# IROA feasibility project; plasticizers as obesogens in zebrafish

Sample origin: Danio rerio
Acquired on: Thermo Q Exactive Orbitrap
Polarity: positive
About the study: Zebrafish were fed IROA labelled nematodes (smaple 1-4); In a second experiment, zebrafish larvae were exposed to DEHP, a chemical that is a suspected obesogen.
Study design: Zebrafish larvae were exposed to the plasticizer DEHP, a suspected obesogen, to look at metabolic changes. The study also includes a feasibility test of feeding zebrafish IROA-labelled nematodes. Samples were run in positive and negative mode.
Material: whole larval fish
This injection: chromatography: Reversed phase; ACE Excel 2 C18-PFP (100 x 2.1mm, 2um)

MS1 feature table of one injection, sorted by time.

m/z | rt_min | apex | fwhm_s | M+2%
83.536 | 6.07 | 7.8e4 | 9 | -
252.108 | 6.08 | 4.5e4 | 3 | -
83.037 | 6.08 | 5.4e4 | 3 | -
90.550 | 6.09 | 5.0e4 | 4 | -
258.480 | 6.09 | 2.6e5 | 2 | -
307.043 | 6.09 | 1.5e5 | 3 | 8
157.083 | 6.09 | 1.5e5 | 3 | -
138.043 | 6.09 | 1.3e5 | 3 | -
163.026 | 6.09 | 1.3e5 | 3 | -
408.149 | 6.09 | 1.0e5 | 2 | -
559.151 | 6.09 | 9.9e4 | 2 | -
353.039 | 6.09 | 7.1e4 | 3 | -
537.167 | 6.09 | 5.1e4 | 2 | -
314.145 | 6.09 | 4.2e4 | 3 | -
174.534 | 6.09 | 9.4e4 | 3 | -
133.050 | 6.09 | 4.2e4 | 3 | -
122.547 | 6.10 | 2.2e5 | 1 | -
124.076 | 6.12 | 8.2e4 | 4 | -
223.802 | 6.14 | 8.1e4 | 3 | -
92.522 | 6.17 | 2.3e5 | 40 | -
125.060 | 6.17 | 1.8e5 | 3 | -
183.063 | 6.17 | 1.5e5 | 3 | -
318.054 | 6.17 | 6.2e4 | 2 | -
161.081 | 6.17 | 5.1e4 | 3 | -
129.536 | 6.18 | 9.5e4 | 3 | -
143.070 | 6.18 | 6.6e4 | 3 | -
90.521 | 6.19 | 7.1e4 | 4 | -
271.153 | 6.20 | 1.3e5 | 3 | -
90.548 | 6.20 | 5.8e4 | 27 | -
77.999 | 6.22 | 4.6e4 | 20 | -
85.076 | 6.22 | 8.1e4 | 15 | -
306.081 | 6.23 | 2.2e5 | 2 | -
143.040 | 6.24 | 1.4e5 | 110 | -
187.623 | 6.25 | 8.8e4 | 2 | -
164.994 | 6.26 | 7.3e4 | 107 | -
138.091 | 6.26 | 5.8e4 | 2 | -
82.022 | 6.26 | 5.1e4 | 15 | -
137.069 | 6.27 | 1.5e5 | 3 | -
103.054 | 6.27 | 1.3e5 | 3 | -
129.066 | 6.27 | 8.9e4 | 62 | -
265.650 | 6.27 | 8.0e4 | 2 | -
256.058 | 6.27 | 7.5e4 | 3 | -
162.002 | 6.27 | 6.3e4 | 87 | -
141.072 | 6.27 | 4.7e4 | 26 | -
155.080 | 6.27 | 2.6e5 | 3 | -
194.088 | 6.27 | 2.5e5 | 2 | -
125.097 | 6.27 | 2.2e5 | 3 | -
149.059 | 6.27 | 2.0e5 | 3 | -
188.068 | 6.27 | 1.9e5 | 2 | -
109.074 | 6.27 | 1.9e5 | 3 | -
131.049 | 6.27 | 1.2e5 | 3 | -
173.103 | 6.27 | 1.2e5 | 3 | -
161.003 | 6.27 | 7.7e4 | 100 | -
108.518 | 6.27 | 5.9e4 | 5 | -
113.069 | 6.27 | 5.8e4 | 3 | -
250.039 | 6.27 | 5.8e4 | 3 | -
90.548 | 6.27 | 5.5e4 | 5 | -
107.049 | 6.27 | 5.4e4 | 3 | -
75.055 | 6.27 | 5.3e4 | 53 | -
163.997 | 6.27 | 5.3e4 | 47 | -
97.074 | 6.27 | 4.4e4 | 2 | -
186.956 | 6.27 | 1.4e5 | 160 | -
132.004 | 6.27 | 9.1e4 | 75 | -
84.081 | 6.27 | 8.3e4 | 9 | -
170.100 | 6.27 | 7.0e4 | 2 | -
113.963 | 6.28 | 3.1e5 | 101 | -
84.064 | 6.28 | 1.2e5 | 3 | -
79.520 | 6.28 | 7.8e4 | 40 | -
202.179 | 6.28 | 7.5e4 | 7 | -
81.014 | 6.28 | 6.5e4 | 107 | -
87.004 | 6.28 | 4.3e4 | 68 | -
108.536 | 6.28 | 7.1e4 | 3 | -
246.144 | 6.28 | 6.3e4 | 3 | -
133.097 | 6.28 | 4.1e4 | 51 | -
118.123 | 6.28 | 1.7e5 | 5 | -
206.102 | 6.29 | 6.6e4 | 2 | -
199.180 | 6.29 | 6.4e4 | 2 | -
131.081 | 6.29 | 2.8e5 | 47 | -
190.993 | 6.30 | 7.1e4 | 114 | -
76.039 | 6.30 | 5.1e4 | 109 | -
224.041 | 6.30 | 1.1e5 | 2 | -
191.139 | 6.30 | 6.6e4 | 2 | -
102.055 | 6.30 | 7.8e4 | 73 | -
83.022 | 6.30 | 5.9e4 | 12 | -
108.081 | 6.31 | 5.3e4 | 8 | -
311.065 | 6.31 | 5.7e4 | 2 | -
253.118 | 6.33 | 6.5e4 | 2 | -
180.088 | 6.33 | 4.8e4 | 2 | -
309.166 | 6.34 | 4.7e4 | 2 | -
175.118 | 6.34 | 9.6e4 | 2 | -
131.974 | 6.34 | 5.9e4 | 86 | -
275.074 | 6.36 | 2.4e5 | 2 | -
253.093 | 6.36 | 5.5e4 | 2 | -
202.118 | 6.36 | 4.4e4 | 2 | -
362.156 | 6.36 | 4.3e4 | 2 | -
228.133 | 6.37 | 7.2e4 | 3 | -
172.121 | 6.38 | 9.4e4 | 2 | -
288.658 | 6.39 | 6.1e4 | 2 | -
293.646 | 6.39 | 5.1e4 | 1 | -
331.068 | 6.40 | 4.2e4 | 2 | -
268.104 | 6.40 | 3.4e5 | 2 | -
212.091 | 6.40 | 1.1e5 | 2 | -
290.085 | 6.40 | 6.8e4 | 2 | -
77.999 | 6.40 | 5.9e4 | 12 | -
323.069 | 6.41 | 1.1e5 | 2 | -
216.133 | 6.43 | 6.4e4 | 2 | -
252.075 | 6.44 | 2.1e5 | 2 | -
113.060 | 6.44 | 1.5e5 | 14 | -
90.550 | 6.44 | 5.5e4 | 6 | -
327.059 | 6.44 | 8.0e4 | 2 | -
239.150 | 6.44 | 4.4e4 | 3 | -
244.645 | 6.47 | 1.5e5 | 2 | -
87.092 | 6.47 | 5.8e4 | 67 | -
370.245 | 6.47 | 5.1e4 | 5 | -
185.627 | 6.48 | 2.4e5 | 5 | -
241.105 | 6.49 | 4.4e4 | 2 | -
287.076 | 6.50 | 8.4e4 | 2 | -
212.111 | 6.50 | 7.4e4 | 3 | -
83.037 | 6.50 | 6.9e4 | 15 | -
219.125 | 6.51 | 1.8e5 | 2 | -
189.123 | 6.51 | 9.6e4 | 3 | -
271.655 | 6.51 | 6.6e4 | 2 | -
123.080 | 6.52 | 1.4e5 | 11 | -
140.107 | 6.52 | 9.4e4 | 11 | -
239.103 | 6.52 | 3.1e5 | 2 | -
313.515 | 6.52 | 1.7e5 | 4 | -
112.050 | 6.52 | 1.1e5 | 2 | -
267.133 | 6.53 | 8.0e4 | 2 | -
220.116 | 6.53 | 7.3e4 | 2 | -
220.647 | 6.53 | 6.2e4 | 2 | -
150.091 | 6.53 | 5.4e4 | 3 | -
636.119 | 6.53 | 4.4e4 | 2 | -
228.133 | 6.54 | 1.5e5 | 2 | -
90.550 | 6.57 | 6.2e4 | 5 | -
215.139 | 6.57 | 4.3e4 | 4 | -
207.639 | 6.59 | 1.7e5 | 2 | -
252.072 | 6.59 | 5.3e4 | 2 | -
287.076 | 6.60 | 1.1e5 | 2 | -
124.087 | 6.61 | 1.5e5 | 90 | -
281.113 | 6.61 | 6.1e4 | 2 | -
271.081 | 6.61 | 4.8e4 | 2 | -
112.050 | 6.61 | 1.1e5 | 2 | -
159.113 | 6.61 | 8.6e4 | 2 | -
110.044 | 6.61 | 4.9e4 | 3 | -
116.546 | 6.62 | 3.2e5 | 3 | -
107.541 | 6.62 | 3.1e5 | 3 | -
98.536 | 6.62 | 6.0e4 | 2 | -
128.556 | 6.62 | 4.4e4 | 2 | -
118.030 | 6.62 | 4.1e4 | 3 | -
220.118 | 6.62 | 2.3e5 | 2 | -
201.043 | 6.62 | 9.3e4 | 3 | -
228.133 | 6.62 | 8.3e4 | 2 | -
119.551 | 6.62 | 5.6e4 | 2 | -
295.073 | 6.62 | 4.7e4 | 2 | -
170.544 | 6.63 | 2.9e5 | 2 | -
182.052 | 6.63 | 1.7e5 | 2 | -
265.080 | 6.63 | 1.4e5 | 2 | -
243.097 | 6.63 | 1.1e5 | 2 | -
117.055 | 6.63 | 9.2e4 | 2 | -
216.099 | 6.63 | 8.3e4 | 3 | -
115.075 | 6.63 | 7.9e4 | 3 | -
161.539 | 6.63 | 4.4e4 | 2 | -
246.145 | 6.63 | 6.2e4 | 2 | -
166.122 | 6.64 | 6.8e4 | 10 | -
90.521 | 6.64 | 8.4e4 | 4 | -
134.045 | 6.65 | 2.6e5 | 2 | -
212.149 | 6.65 | 1.2e5 | 2 | -
317.182 | 6.65 | 6.2e4 | 2 | -
126.044 | 6.65 | 5.6e4 | 2 | -
279.074 | 6.65 | 4.2e4 | 2 | -
179.128 | 6.66 | 2.8e5 | 2 | -
216.134 | 6.66 | 6.1e4 | 2 | -
307.079 | 6.66 | 4.6e4 | 2 | -
83.037 | 6.66 | 6.7e4 | 10 | -
232.128 | 6.67 | 2.2e5 | 2 | -
224.110 | 6.67 | 9.8e4 | 2 | -
339.192 | 6.67 | 2.1e5 | 2 | -
154.027 | 6.69 | 1.2e5 | 2 | -
208.048 | 6.69 | 4.9e4 | 1 | -
299.082 | 6.69 | 1.4e5 | 2 | -
353.145 | 6.70 | 1.0e5 | 2 | -
255.158 | 6.70 | 6.9e4 | 2 | -
243.126 | 6.71 | 8.8e4 | 2 | -
250.093 | 6.71 | 6.7e4 | 2 | -
291.083 | 6.71 | 5.5e4 | 2 | -
233.092 | 6.71 | 4.6e4 | 2 | -
124.037 | 6.71 | 4.4e4 | 64 | -
218.138 | 6.72 | 1.5e5 | 2 | -
247.167 | 6.72 | 1.1e5 | 21 | -
128.118 | 6.72 | 4.3e4 | 56 | -
316.671 | 6.73 | 6.6e4 | 2 | -
271.153 | 6.73 | 7.1e4 | 2 | -
147.076 | 6.73 | 6.1e4 | 2 | -
228.133 | 6.73 | 4.8e4 | 3 | -
100.076 | 6.74 | 4.9e4 | 25 | -
109.022 | 6.75 | 4.6e4 | 14 | -
189.076 | 6.75 | 4.4e4 | 3 | -
85.076 | 6.75 | 1.1e5 | 57 | -
234.123 | 6.75 | 8.1e4 | 6 | -
112.050 | 6.75 | 4.5e4 | 2 | -
171.066 | 6.75 | 4.2e4 | 3 | -
90.521 | 6.76 | 7.7e4 | 4 | -
99.056 | 6.77 | 1.0e5 | 175 | -
303.166 | 6.77 | 4.4e4 | 2 | -
243.126 | 6.77 | 9.2e4 | 2 | -
152.107 | 6.77 | 5.0e4 | 2 | -
203.138 | 6.77 | 6.0e4 | 2 | -
83.037 | 6.77 | 5.5e4 | 2 | -
320.185 | 6.77 | 5.2e4 | 2 | -
186.149 | 6.78 | 5.8e4 | 2 | -
283.086 | 6.78 | 2.5e5 | 2 | -
83.037 | 6.79 | 6.5e4 | 7 | -
159.065 | 6.80 | 7.3e4 | 3 | -
255.158 | 6.80 | 4.4e4 | 3 | -
260.160 | 6.81 | 6.5e4 | 2 | -
248.124 | 6.81 | 3.0e5 | 2 | -
240.105 | 6.82 | 1.4e5 | 2 | -
189.123 | 6.82 | 2.7e5 | 2 | -
180.159 | 6.82 | 6.2e4 | 2 | -
159.112 | 6.82 | 4.5e4 | 2 | -
215.655 | 6.84 | 9.0e4 | 2 | -
170.118 | 6.85 | 7.9e4 | 2 | -
165.113 | 6.85 | 5.8e4 | 3 | -
124.112 | 6.86 | 7.9e4 | 3 | -
77.999 | 6.86 | 6.3e4 | 37 | -
296.843 | 6.87 | 1.2e5 | 2 | -
211.094 | 6.87 | 6.2e4 | 3 | -
238.057 | 6.87 | 5.0e4 | 2 | -
228.133 | 6.87 | 6.0e4 | 2 | -
219.711 | 6.87 | 5.9e4 | 9 | -
274.140 | 6.87 | 2.3e5 | 3 | -
266.121 | 6.87 | 1.1e5 | 3 | -
180.102 | 6.87 | 4.8e4 | 2 | -
224.110 | 6.88 | 9.3e4 | 2 | -
232.128 | 6.89 | 1.9e5 | 2 | -
91.524 | 6.90 | 9.7e4 | 66 | -
175.613 | 6.90 | 5.9e4 | 2 | -
122.528 | 6.90 | 4.2e4 | 3 | -
129.055 | 6.91 | 1.4e5 | 3 | -
210.112 | 6.92 | 1.2e5 | 10 | -
90.503 | 6.93 | 7.2e4 | 20 | -
237.084 | 6.93 | 7.1e4 | 2 | -
572.147 | 6.94 | 5.1e4 | 2 | -
90.506 | 6.94 | 4.1e4 | 2 | -
183.099 | 6.94 | 5.0e4 | 3 | -
143.106 | 6.95 | 4.8e4 | 3 | -
168.043 | 6.95 | 2.3e5 | 2 | -
159.037 | 6.95 | 7.1e4 | 2 | -
156.534 | 6.95 | 5.3e4 | 2 | -
295.128 | 6.96 | 2.4e5 | 2 | -
179.550 | 6.96 | 9.4e4 | 2 | -
90.548 | 6.96 | 7.4e4 | 4 | -
166.086 | 6.96 | 4.9e4 | 3 | -
556.154 | 6.97 | 4.6e4 | 2 | -
326.164 | 6.97 | 4.1e4 | 2 | -
83.037 | 6.98 | 6.7e4 | 9 | -
260.124 | 6.99 | 7.7e4 | 2 | -
252.105 | 6.99 | 4.2e4 | 2 | -
74.060 | 7.00 | 8.6e4 | 67 | -
261.143 | 7.00 | 6.4e4 | 2 | -
296.097 | 7.00 | 3.4e5 | 2 | -
318.079 | 7.00 | 1.8e5 | 2 | -
176.531 | 7.00 | 1.8e5 | 2 | -
173.129 | 7.00 | 6.8e4 | 2 | -
224.127 | 7.00 | 6.7e4 | 2 | -
181.072 | 7.00 | 5.4e4 | 2 | -
168.065 | 7.03 | 8.2e4 | 2 | -
231.170 | 7.03 | 6.3e4 | 2 | -
129.055 | 7.04 | 1.8e5 | 2 | -
111.044 | 7.04 | 1.6e5 | 2 | -
122.528 | 7.04 | 1.4e5 | 2 | -
134.036 | 7.04 | 1.4e5 | 2 | -
101.060 | 7.04 | 8.2e4 | 3 | -
147.065 | 7.04 | 4.8e4 | 2 | -
169.047 | 7.04 | 4.7e4 | 3 | -
178.123 | 7.05 | 2.2e5 | 10 | -
134.044 | 7.05 | 2.0e5 | 2 | -
237.123 | 7.05 | 8.6e4 | 2 | -
228.133 | 7.05 | 5.8e4 | 2 | -
256.176 | 7.07 | 2.2e5 | 2 | -
284.207 | 7.07 | 1.1e5 | 2 | -
139.052 | 7.07 | 5.7e4 | 2 | -
90.550 | 7.07 | 4.8e4 | 4 | -
136.073 | 7.08 | 3.5e5 | 2 | -
100.510 | 7.08 | 1.4e5 | 94 | -
208.133 | 7.08 | 1.1e5 | 4 | -
126.039 | 7.08 | 1.1e5 | 2 | -
90.548 | 7.09 | 8.1e4 | 13 | -
123.536 | 7.09 | 6.7e4 | 3 | -
114.531 | 7.09 | 5.5e4 | 2 | -
96.526 | 7.09 | 4.9e4 | 65 | -
223.108 | 7.09 | 3.3e5 | 2 | -
73.532 | 7.09 | 4.6e4 | 44 | -
172.618 | 7.10 | 4.1e4 | 2 | -
83.536 | 7.10 | 8.8e4 | 41 | -
77.999 | 7.11 | 5.7e4 | 2 | -
141.807 | 7.11 | 7.3e4 | 11 | -
99.513 | 7.12 | 3.1e5 | 239 | -
147.031 | 7.12 | 4.4e4 | 99 | -
185.128 | 7.13 | 5.1e4 | 2 | -
90.507 | 7.13 | 4.3e4 | 5 | -
146.151 | 7.13 | 6.5e4 | 1 | -
212.206 | 7.14 | 7.1e4 | 12 | -
290.134 | 7.14 | 4.2e4 | 2 | -
239.174 | 7.15 | 4.7e4 | 2 | -
180.138 | 7.15 | 4.5e4 | 2 | -
229.154 | 7.16 | 7.4e4 | 3 | -
99.014 | 7.16 | 1.1e5 | 74 | -
109.022 | 7.17 | 6.7e4 | 35 | -
73.532 | 7.17 | 4.3e4 | 9 | -
184.096 | 7.18 | 2.2e5 | 2 | -
359.196 | 7.18 | 6.3e4 | 2 | -
275.109 | 7.19 | 4.6e4 | 3 | -
83.037 | 7.19 | 6.2e4 | 11 | -
97.514 | 7.20 | 1.3e5 | 97 | -
90.521 | 7.20 | 9.5e4 | 10 | -
156.966 | 7.21 | 6.7e4 | 102 | -
138.091 | 7.21 | 6.2e4 | 2 | -
97.029 | 7.21 | 5.1e4 | 3 | -
402.667 | 7.22 | 5.4e4 | 2 | -
431.178 | 7.23 | 9.9e4 | 2 | -
203.091 | 7.23 | 4.9e4 | 2 | -
152.947 | 7.23 | 4.7e4 | 115 | -
83.536 | 7.24 | 8.4e4 | 12 | -
181.084 | 7.24 | 1.4e5 | 2 | -
141.091 | 7.24 | 1.0e5 | 3 | -
138.128 | 7.25 | 1.1e5 | 4 | -
90.503 | 7.25 | 7.8e4 | 6 | -
201.620 | 7.26 | 1.5e5 | 2 | -
197.612 | 7.26 | 6.9e4 | 2 | -
228.134 | 7.26 | 4.6e4 | 4 | -
350.866 | 7.26 | 4.4e4 | 2 | -
89.507 | 7.26 | 1.8e5 | 61 | -
82.022 | 7.26 | 1.1e5 | 49 | -
229.154 | 7.28 | 1.1e5 | 2 | -
232.633 | 7.28 | 8.2e4 | 2 | -
173.030 | 7.28 | 5.7e4 | 103 | -
102.091 | 7.28 | 8.2e4 | 4 | -
177.113 | 7.28 | 7.1e4 | 6 | -
89.507 | 7.29 | 1.7e5 | 7 | -
90.521 | 7.29 | 1.0e5 | 3 | -
99.014 | 7.29 | 1.0e5 | 21 | -
186.019 | 7.29 | 5.2e4 | 77 | -
353.218 | 7.29 | 4.8e4 | 5 | -
178.123 | 7.30 | 6.9e4 | 3 | -
83.517 | 7.30 | 4.9e4 | 24 | -
77.999 | 7.31 | 5.8e4 | 25 | -
189.076 | 7.31 | 4.3e4 | 2 | -
338.144 | 7.31 | 2.7e5 | 2 | -
238.415 | 7.31 | 9.5e4 | 2 | -
675.281 | 7.32 | 5.1e4 | 2 | -
90.548 | 7.33 | 8.5e4 | 7 | -
229.154 | 7.33 | 1.9e5 | 3 | -
90.550 | 7.33 | 6.9e4 | 3 | -
94.521 | 7.33 | 4.6e4 | 53 | -
300.201 | 7.34 | 3.5e5 | 2 | -
305.156 | 7.34 | 2.0e5 | 2 | -
283.174 | 7.34 | 2.0e5 | 2 | -
161.064 | 7.34 | 5.7e4 | 2 | -
328.232 | 7.34 | 4.9e4 | 2 | -
209.078 | 7.34 | 4.8e4 | 2 | -
198.710 | 7.34 | 2.2e5 | 72 | -
223.093 | 7.34 | 2.1e5 | 2 | -
183.101 | 7.34 | 7.5e4 | 2 | -
246.169 | 7.34 | 5.7e4 | 2 | -
168.065 | 7.34 | 4.3e4 | 2 | -
261.143 | 7.34 | 4.3e4 | 2 | -
90.504 | 7.35 | 8.5e4 | 9 | -
146.980 | 7.36 | 1.6e5 | 21 | -
157.170 | 7.36 | 4.4e4 | 37 | -
73.532 | 7.36 | 5.1e4 | 9 | -
345.152 | 7.36 | 4.6e4 | 2 | -
225.109 | 7.37 | 7.5e4 | 20 | -
139.123 | 7.37 | 6.8e4 | 3 | -
253.117 | 7.37 | 5.5e4 | 2 | -
199.128 | 7.38 | 4.3e4 | 5 | -
192.138 | 7.39 | 3.3e5 | 3 | -
197.612 | 7.39 | 6.6e4 | 2 | -
341.155 | 7.39 | 3.3e5 | 1 | -
613.171 | 7.39 | 3.1e5 | 1 | -
591.191 | 7.39 | 2.9e5 | 1 | -
108.536 | 7.39 | 9.7e4 | 2 | -
232.154 | 7.39 | 8.1e4 | 2 | -
167.035 | 7.39 | 7.8e4 | 2 | -
189.056 | 7.39 | 6.3e4 | 1 | -
216.515 | 7.39 | 6.3e4 | 2 | -
340.062 | 7.39 | 6.3e4 | 2 | -
208.081 | 7.39 | 6.1e4 | 2 | -
323.057 | 7.39 | 5.8e4 | 1 | -
610.164 | 7.39 | 5.3e4 | 1 | -
629.138 | 7.39 | 5.3e4 | 2 | -
435.158 | 7.39 | 4.9e4 | 2 | -
90.550 | 7.39 | 4.7e4 | 1 | -
167.526 | 7.40 | 3.2e5 | 2 | -
334.054 | 7.40 | 2.3e5 | 2 | 8
180.051 | 7.40 | 1.9e5 | 2 | -
462.619 | 7.40 | 1.7e5 | 1 | -
111.541 | 7.40 | 1.6e5 | 3 | -
186.039 | 7.40 | 1.5e5 | 2 | -
190.036 | 7.40 | 1.3e5 | 2 | -
